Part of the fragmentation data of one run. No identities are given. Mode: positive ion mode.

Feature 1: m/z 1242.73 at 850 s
<mz>640.06 899.19 917.34 970.17 1062.04 1076.14 1080.53 1136.22 1152.26 1170.38 1180.23 1205.38 1219.42</mz>
<y>4 8 7 9 4 39 100 6 11 4 16 11 29</y>

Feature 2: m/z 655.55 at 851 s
<mz>213.01 219.06 239.05 241.03 253.12 283.17 327.35 337.22 340.36 403.20 417.43 431.20 475.17 480.32 503.26 535.13 582.95 611.47 633.56 637.35 645.96 655.47</mz>
<y>2 3 3 3 3 2 3 2 3 100 3 18 47 3 4 11 7 3 10 10 3 6</y>

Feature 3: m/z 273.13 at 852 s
<mz>136.93 147.11 153.35 158.99 162.96 172.82 174.99 185.16 189.17 198.94 201.22 213.12 215.13 217.16 226.97 229.01 231.05 233.03 244.08 245.20 255.04 273.19</mz>
<y>4 13 6 11 2 3 3 7 3 5 7 4 14 5 5 3 4 3 3 10 100 60</y>

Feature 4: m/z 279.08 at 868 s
<mz>158.98 173.05 177.03 178.93 187.05 190.99 201.09 204.97 206.01 207.10 210.95 214.95 219.00 221.05 229.00 232.98 235.06 236.10 237.05 247.04 261.17</mz>
<y>5 5 2 5 33 5 16 3 1 1 7 80 21 2 9 1 2 2 1 100 4</y>

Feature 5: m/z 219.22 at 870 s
<mz>84.84 120.98 130.95 132.93 144.76 149.18 158.98 161.01 162.98 170.83 173.05 174.97 176.93 177.97 183.01 187.06 189.08 190.99 200.99 203.12 204.08 219.05</mz>
<y>1 3 1 1 2 1 7 4 6 1 44 4 11 1 1 10 4 45 100 87 3 3</y>

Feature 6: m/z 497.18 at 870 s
<mz>214.18 279.01 321.03 325.05 335.21 345.11 351.37 367.42 389.27 391.43 408.99 409.64 412.21 421.94 433.01 435.20 439.33 447.13 451.26 452.96 455.82 479.33</mz>
<y>28 49 26 23 85 30 25 26 20 22 21 23 21 21 53 20 27 20 65 100 40 99</y>

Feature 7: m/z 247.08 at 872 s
<mz>116.93 148.97 150.97 159.04 161.14 162.91 173.06 177.07 178.92 186.98 189.07 191.03 200.96 203.09 204.96 211.15 214.98 219.01 229.08 231.69 232.36 247.06</mz>
<y>1 2 8 3 2 5 26 12 27 16 2 24 55 1 11 2 31 100 34 1 3 1</y>

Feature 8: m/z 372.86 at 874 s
<mz>355.25 356.09 357.03</mz>
<y>10 100 57</y>

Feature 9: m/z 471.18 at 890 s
<mz>199.03 215.06 263.15 295.06 308.97 364.92 409.11 425.09 452.98</mz>
<y>4 2 3 4 100 1 4 17 12</y>

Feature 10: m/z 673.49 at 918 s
<mz>482.32 491.30 509.53 523.42 524.29 539.37 581.49 597.42 611.42 612.41 623.46 625.48 629.48 630.54 637.62 639.64 640.47 643.48 655.44 656.45 658.51 659.53</mz>
<y>3 7 5 2 4 4 4 2 4 5 3 8 17 5 3 5 26 29 100 4 78 4</y>

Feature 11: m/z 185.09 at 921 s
<mz>66.74 80.99 94.94 97.00 98.80 106.90 110.82 120.87 128.52 131.04 139.00 139.97 141.01 142.97 144.03 149.09 151.05 156.94 164.43 167.04 170.00 185.10</mz>
<y>6 7 5 14 6 2 3 47 4 7 100 8 12 17 5 18 3 38 12 95 23 23</y>

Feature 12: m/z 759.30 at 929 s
<mz>579.20 637.30 655.51 673.47 697.46 715.43 741.40</mz>
<y>2 2 6 7 20 15 100</y>

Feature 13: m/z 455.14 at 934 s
<mz>177.08 189.01 198.92 199.58 211.13 216.95 225.06 233.05 260.96 279.07 293.01 309.40 367.42 397.31 413.42 437.19</mz>
<y>2 6 100 1 1 7 1 6 17 82 5 3 1 1 1 12</y>

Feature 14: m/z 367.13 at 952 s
<mz>162.91 166.25 176.41 181.05 183.02 206.37 213.24 247.30 261.18 266.08 279.20 303.36 305.18 307.11 308.61 309.24 321.30 325.01 331.17 332.55 335.07 349.19</mz>
<y>4 6 3 6 5 4 4 5 7 3 15 16 9 17 6 20 13 4 8 4 4 100</y>

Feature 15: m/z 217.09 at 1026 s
<mz>80.77 94.73 106.62 108.98 116.92 118.73 128.98 132.98 135.04 142.81 145.11 147.01 155.04 157.03 161.01 171.10 172.76 175.16 184.12 189.11 199.12 217.09</mz>
<y>13 23 8 27 8 17 32 60 8 16 10 73 20 7 63 21 8 46 7 64 94 100</y>

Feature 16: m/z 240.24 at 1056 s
<mz>70.93 80.89 82.94 84.92 94.87 96.99 98.96 108.94 122.99 157.93 165.11 181.10 182.24 183.03 194.18 194.81 198.94 204.16 212.19 222.06 225.11 240.21</mz>
<y>4 17 16 10 57 6 3 72 25 1 9 1 3 52 1 2 1 1 4 2 2 100</y>

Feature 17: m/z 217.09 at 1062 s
<mz>94.98 108.99 121.03 124.88 128.89 133.04 134.94 143.08 146.97 148.80 154.92 157.04 160.99 173.15 175.01 175.86 178.86 189.11 196.02 198.63 199.29 216.98</mz>
<y>21 23 8 9 23 25 26 12 38 9 6 11 65 8 58 29 12 71 14 21 36 100</y>

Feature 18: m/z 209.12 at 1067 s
<mz>82.82 92.95 96.83 106.91 108.96 110.88 121.06 124.99 134.97 137.07 138.97 149.01 150.85 152.99 162.96 167.06 167.71 177.07 181.09 191.12 193.08 209.17</mz>
<y>3 3 3 6 3 8 2 26 14 5 4 3 3 100 2 9 5 4 22 8 8 11</y>

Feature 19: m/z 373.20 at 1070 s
<mz>255.12 273.27 313.15 314.31 337.08 355.18 356.04 357.17 373.33</mz>
<y>5 2 25 2 1 5 2 100 17</y>

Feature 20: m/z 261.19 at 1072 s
<mz>78.79 96.90 107.09 131.00 145.62 149.08 165.04 182.89 185.96 201.14 205.80 215.09 219.04 220.01 224.96 227.68 232.98 241.08 243.13 246.06 246.99 261.13</mz>
<y>4 5 4 6 7 5 6 6 9 11 58 21 18 11 4 6 27 14 65 7 23 100</y>

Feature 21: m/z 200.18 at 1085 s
<mz>68.86 70.86 80.72 84.89 96.97 116.06 127.92 139.99 140.85 144.04 146.16 155.09 158.82 164.27 172.04 182.01 200.10</mz>
<y>2 32 1 22 1 1 1 1 1 2 1 2 19 1 1 6 100</y>

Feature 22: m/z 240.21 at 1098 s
<mz>70.89 80.88 82.94 84.98 94.96 96.84 98.95 108.94 122.96 150.98 158.06 163.83 164.89 179.16 183.10 201.21 204.21 210.01 212.14 222.04 225.06 240.16</mz>
<y>2 21 15 5 91 5 3 98 18 2 2 4 4 3 100 2 2 2 23 16 2 84</y>

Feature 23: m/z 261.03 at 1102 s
<mz>118.93 135.02 138.87 144.96 157.31 173.14 175.97 177.07 184.76 189.30 199.45 203.10 204.00 219.45 220.25 224.90 233.14 239.20 242.99 244.26 246.32 261.08</mz>
<y>4 8 24 4 4 4 3 8 4 5 4 4 5 5 13 4 12 10 34 5 4 100</y>

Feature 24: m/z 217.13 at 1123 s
<mz>80.78 94.94 104.72 108.95 118.88 121.05 123.08 128.96 133.02 134.99 142.96 147.06 155.07 159.03 160.98 171.10 172.63 175.03 175.92 189.05 199.01 217.11</mz>
<y>5 7 4 15 9 5 16 15 17 9 8 48 15 10 78 13 7 55 9 36 49 100</y>

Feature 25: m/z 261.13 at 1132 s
<mz>123.05 139.00 146.78 149.21 168.92 172.07 177.01 192.98 201.15 203.05 206.14 209.15 213.06 217.14 219.72 224.95 233.11 240.27 243.19 243.89 247.04 261.02</mz>
<y>5 5 3 4 6 5 7 5 12 7 9 7 4 5 14 4 24 5 37 4 10 100</y>

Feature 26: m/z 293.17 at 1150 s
<mz>122.85 147.01 151.05 165.03 178.99 201.31 205.04 215.22 219.11 220.25 221.09 222.07 233.22 235.01 239.16 243.18 247.06 249.00 257.33 265.24 275.04 293.23</mz>
<y>14 12 5 5 8 6 11 4 5 4 5 17 12 48 6 5 8 14 8 26 100 5</y>

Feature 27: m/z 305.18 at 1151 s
<mz>174.93 176.97 193.09 199.99 231.12 233.12 245.14 249.13 251.04 287.19 305.24</mz>
<y>6 4 16 1 14 15 1 100 1 10 33</y>

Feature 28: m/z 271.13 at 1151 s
<mz>96.87 106.93 108.97 110.96 120.79 122.98 124.99 129.11 135.00 136.92 138.94 149.00 151.12 153.00 165.10 173.01 190.98 196.95 209.08 213.07 227.07 253.16</mz>
<y>7 7 6 9 4 3 3 5 7 3 6 17 3 38 4 3 7 9 100 3 8 17</y>

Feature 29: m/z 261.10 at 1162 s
<mz>96.88 106.77 139.07 149.19 163.32 186.86 199.11 200.97 203.14 204.92 205.90 214.98 216.84 225.12 232.24 233.29 243.16 244.26 245.31 247.27 248.37 261.02</mz>
<y>10 2 3 5 2 3 4 9 18 9 9 13 7 17 3 8 73 9 3 12 8 100</y>

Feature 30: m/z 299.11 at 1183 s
<mz>109.08 121.02 130.03 131.89 181.01 193.93 198.14 203.15 206.98 225.19 227.37 239.10 240.32 253.22 255.11 257.96 263.12 271.13 280.35 281.14 282.34 299.36</mz>
<y>10 5 6 9 13 7 7 4 6 5 4 100 16 11 12 10 5 4 12 80 6 11</y>

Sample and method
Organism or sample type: Actaea racemosa
Instrument: LTQ
Preparation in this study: Botanical extracts fractionated by chromatography, selected by DPPH antioxidant assay; LC-MS/MS on an LTQ instrument.
Material: aerial parts
Method: LTQ LC-MS/MS
Title: Incorporating LC-MS/MS Analysis and the Dereplication of Natural Product Samples into an Upper-Division Undergraduate Laboratory Course
Tags: Botanicals, Antioxidants
Accession: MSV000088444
